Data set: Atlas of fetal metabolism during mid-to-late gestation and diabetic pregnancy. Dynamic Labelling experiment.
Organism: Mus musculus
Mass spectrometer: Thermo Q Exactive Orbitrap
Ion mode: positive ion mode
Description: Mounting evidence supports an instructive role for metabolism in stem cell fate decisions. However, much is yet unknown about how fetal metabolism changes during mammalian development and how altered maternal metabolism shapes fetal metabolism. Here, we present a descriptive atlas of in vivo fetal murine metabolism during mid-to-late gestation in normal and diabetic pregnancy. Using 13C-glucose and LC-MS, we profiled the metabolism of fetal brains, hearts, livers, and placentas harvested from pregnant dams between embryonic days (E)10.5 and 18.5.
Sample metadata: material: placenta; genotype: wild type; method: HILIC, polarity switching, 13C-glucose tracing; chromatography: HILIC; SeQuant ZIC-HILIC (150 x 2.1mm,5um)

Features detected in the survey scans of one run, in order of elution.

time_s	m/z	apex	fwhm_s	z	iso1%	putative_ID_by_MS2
123	99.0555	1.9e5	10	-	-
123	167.1062	1.4e5	13	-	-
123	195.1222	1.3e5	13	-	-
123	116.0705	1.1e5	13	-	-
123	174.1484	1.1e5	10	-	-
123	196.0966	1.0e5	10	-	-
123	86.0968	9.7e4	33	-	-
126	212.0944	6.0e6	35	1	7	C7H18NO4S+
126	260.1847	1.4e6	10	-	-
126	304.2106	1.2e6	10	1	15
126	234.0763	1.0e6	29	1	7
126	171.1123	7.1e5	50	1	9	C8H15N2O2+
126	104.0707	1.6e5	56	-	-	C4H10NO2+
126	146.0266	1.3e5	13	-	-
129	258.1691	2.5e5	27	-	-
129	234.9169	1.5e5	27	-	-
129	194.0840	1.3e5	146	-	-
129	274.9093	1.1e5	23	-	-
133	220.1172	2.3e6	20	1	9	pantothenic acid, C9H17NO5 [M+H]+
133	242.0990	3.2e5	20	1	10
133	302.1950	2.3e5	27	1	16
133	202.1068	1.1e5	23	1	10
136	181.0255	4.9e5	13	-	-
143	298.0957	5.9e5	21	1	12	5'-methylthioadenosine, C11H15N5O3S [M+H]+
157	123.0502	1.3e5	18	-	-
160	123.0551	2.2e7	21	1	7
160	154.0494	2.0e5	27	1	8
160	136.0389	1.8e5	21	1	10
160	124.0521	1.7e5	21	1	9
163	123.0509	1.0e5	17	-	-
167	153.0654	1.8e6	27	1	8	C7H8N2O2 [M+H]+
177	246.1690	6.7e5	57	1	12
177	134.0267	6.2e5	40	1	4
177	191.0479	2.5e5	51	1	6	C6H11N2O3S+
177	88.0218	1.3e5	40	-	-
177	114.0549	1.2e5	30	-	-
177	104.0707	1.1e5	26	-	-
180	142.0859	1.5e5	29	1	9
186	240.1009	2.6e5	32	1	16
186	151.0610	1.5e5	29	1	7	C6H7N4O+
193	232.1535	1.9e6	42	1	13	C11H22NO4+
193	114.0913	1.4e5	42	-	-
193	202.1795	1.4e5	20	1	9
196	234.0762	8.8e5	36	1	7
203	121.0840	3.0e5	23	-	-
206	268.1029	1.1e6	32	1	12
209	141.0654	2.5e5	59	1	7	C6H9N2O2+
209	114.0549	1.5e5	32	1	7
209	112.0506	1.0e5	32	-	-
212	276.1794	9.7e5	51	1	14	CAR 6:0;O, C13H25NO5 [M+H]+
216	136.0614	6.0e5	12	1	6
228	103.0542	3.4e5	9	-	-
228	204.0431	1.0e5	35	-	-
231	120.0806	2.5e7	13	1	9	C8H10N+
231	166.0857	2.2e7	13	1	10	C9H11NO2 [M+H]+
231	114.0661	4.8e6	26	1	0
231	149.0593	5.0e5	13	-	-	C9H9O2+
231	210.0494	4.8e5	13	1	9
231	118.0651	3.9e5	13	1	8
231	193.0942	2.2e5	13	-	-
231	115.0695	2.2e5	19	-	-
231	228.0970	2.2e5	28	1	16
231	190.0856	1.7e5	9	-	-
231	219.0968	1.5e5	29	-	-
231	104.0577	9.5e4	9	-	-
231	226.0813	9.4e4	26	-	-
231	132.1015	9.3e4	9	-	-
234	218.1379	3.8e6	41	1	23
234	166.0720	4.5e5	26	1	6
234	138.0545	3.7e5	29	-	-
234	145.0491	1.5e5	9	-	-
234	86.0967	1.1e5	13	-	-
238	158.1171	1.8e7	32	1	9
238	198.0867	1.6e5	29	1	10
241	158.1102	1.1e5	32	-	-
241	318.1897	1.1e5	54	1	16
244	241.1536	1.5e5	66	1	13
248	137.0454	1.0e7	20	1	6
248	86.0967	2.3e6	10	-	-
248	159.0272	1.4e6	26	1	5
248	138.0425	1.3e5	20	-	-
248	104.0707	1.2e5	67	-	-
251	200.1276	1.2e5	29	1	15
254	162.0755	9.8e6	19	1	8	Glutamic acid gamma methyl ester, C6H11NO4 [M+H]+
254	130.0496	2.1e6	19	1	7
254	116.0705	1.6e6	19	1	7
254	145.0490	9.2e5	34	1	8
254	209.0913	5.6e5	16	1	14	Kynurenine, C10H12N2O3 [M+H]+
254	192.0649	3.6e5	16	1	11
254	84.0447	3.2e5	19	1	6
254	184.0574	2.3e5	13	-	-
254	112.0506	2.0e5	23	-	-
254	206.0392	1.7e5	16	-	-
254	136.0753	1.2e5	19	-	-
257	132.1016	1.0e7	25	1	7
257	86.0967	4.3e6	25	1	6
257	217.0674	3.8e5	22	-	-
257	144.0968	3.1e5	19	-	-
257	175.0011	2.8e5	23	-	-
257	145.0987	2.1e5	25	-	-
257	176.0654	1.5e5	29	-	-
257	178.0857	1.3e5	29	-	-
257	144.0940	1.3e5	19	-	-
260	262.1638	2.0e6	35	1	13	CAR 5:0;O, C12H23NO5 [M+H]+
260	144.0955	3.3e5	22	-	-
260	250.0500	3.0e5	25	-	-
263	144.1015	4.9e7	25	1	0
263	145.1048	3.8e6	25	1	3
263	204.1145	4.5e5	34	-	-
263	204.1095	2.6e5	34	-	-
263	88.0759	2.1e5	16	-	-
263	205.1189	2.0e5	37	-	-
263	204.1066	1.4e5	22	-	-
267	204.1223	1.0e8	31	1	13	C9H18NO4+
267	307.0425	5.4e5	12	-	-
267	205.1202	3.0e5	19	-	-
267	85.0288	2.8e5	31	-	-
267	144.1061	2.6e5	19	-	-
267	186.1117	2.4e5	16	-	-
267	85.0277	2.4e5	34	-	-
267	76.0761	2.0e5	22	-	-
270	150.0578	2.4e6	22	1	6
270	133.0314	1.3e6	22	-	-
270	104.0529	5.3e5	22	-	-
270	291.0687	4.3e5	15	-	-
270	347.2161	1.9e5	15	-	-
270	79.0216	1.4e5	255	-	-
270	194.0217	1.2e5	16	-	-
270	102.0549	9.8e4	47	-	-
273	118.0710	3.7e5	12	-	-
276	261.1797	9.8e5	15	-	-	C12H25N2O4+
276	193.1540	3.7e5	12	-	-
276	303.1902	1.3e5	18	-	-
276	118.1032	1.3e5	36	-	-
276	269.0867	1.3e5	18	-	-
279	118.0799	1.2e6	36	-	-
279	118.0943	5.8e5	36	-	-
279	438.2788	1.1e5	15	-	-
282	257.1460	4.7e6	30	1	11	C10H22N2NaO4+
282	118.0814	3.9e6	18	-	-
282	321.2006	2.8e6	21	1	20
282	118.0787	7.3e5	30	-	-
282	146.0595	1.5e5	12	-	-
285	188.0699	2.5e6	18	1	11
285	205.0964	1.2e6	15	1	13
285	118.1007	5.2e5	30	-	-
288	235.1643	4.7e7	24	1	11
288	119.0893	3.1e7	33	1	7
288	118.0905	4.2e6	33	1	4
288	140.0677	2.4e6	30	1	6
288	491.3031	1.2e6	24	1	23
288	118.0721	5.5e5	30	-	-
288	374.2243	4.8e5	24	-	-
288	352.2425	3.6e5	21	-	-
288	236.1616	3.2e5	24	-	-
288	390.1980	1.6e5	18	-	-
291	118.0861	5.6e8	33	1	0
291	119.0833	2.1e6	33	1	4
291	507.2767	3.2e5	21	-	-
294	118.0896	2.9e6	36	1	5
294	156.0415	1.8e6	30	1	6
294	118.0917	1.6e6	33	1	10
294	273.1198	1.4e6	27	1	10
294	119.0916	7.8e5	33	-	-
294	118.0730	5.3e5	18	-	-
294	118.0975	3.8e5	33	-	-
294	365.2265	1.3e5	30	-	-
297	218.1378	3.2e5	34	-	-	C10H20NO4+
297	118.1058	1.6e5	30	-	-
297	118.0642	1.1e5	28	-	-
300	248.1482	6.5e6	19	1	12	CAR 4:0;O, C11H21NO5 [M+H]+
303	112.1121	4.4e6	302	-	-	C7H14N+
303	144.9270	3.2e5	33	-	-
306	138.0545	8.6e6	19	1	8	C7H8NO2+
310	115.0502	1.1e6	20	-	-
310	72.0812	1.0e6	13	1	8
310	133.0605	8.5e5	17	-	-
310	166.0857	5.0e5	27	1	10
310	90.0552	3.6e5	13	1	3
310	234.0761	2.5e5	36	1	7
310	162.1119	1.2e5	27	-	-
313	170.0919	2.1e6	17	1	7	C7H12N3O2+
313	72.0812	1.5e6	13	1	6
313	124.0867	3.6e5	14	1	6	C6H10N3+
313	204.0860	1.0e5	33	1	7
316	212.0943	5.4e6	49	1	7	C7H18NO4S+
316	104.0707	1.1e6	24	1	5	C4H10NO2+
316	148.0963	2.1e5	30	1	7	C6H14NO3+
316	260.0520	1.1e5	33	1	11
316	282.0475	1.1e5	20	1	11
316	194.0839	1.0e5	53	-	-
324	130.0859	6.3e5	14	1	7	C6H12NO2+
324	188.1275	3.4e5	27	1	11
324	160.9008	2.8e5	36	-	-
327	190.0119	2.4e5	17	-	-
327	176.8747	1.6e5	20	-	-
327	121.0315	1.3e5	23	1	4
330	144.1014	6.0e5	13	1	7	C7H14NO2+
330	203.1384	2.7e5	26	1	9
330	158.1171	1.7e5	23	1	8
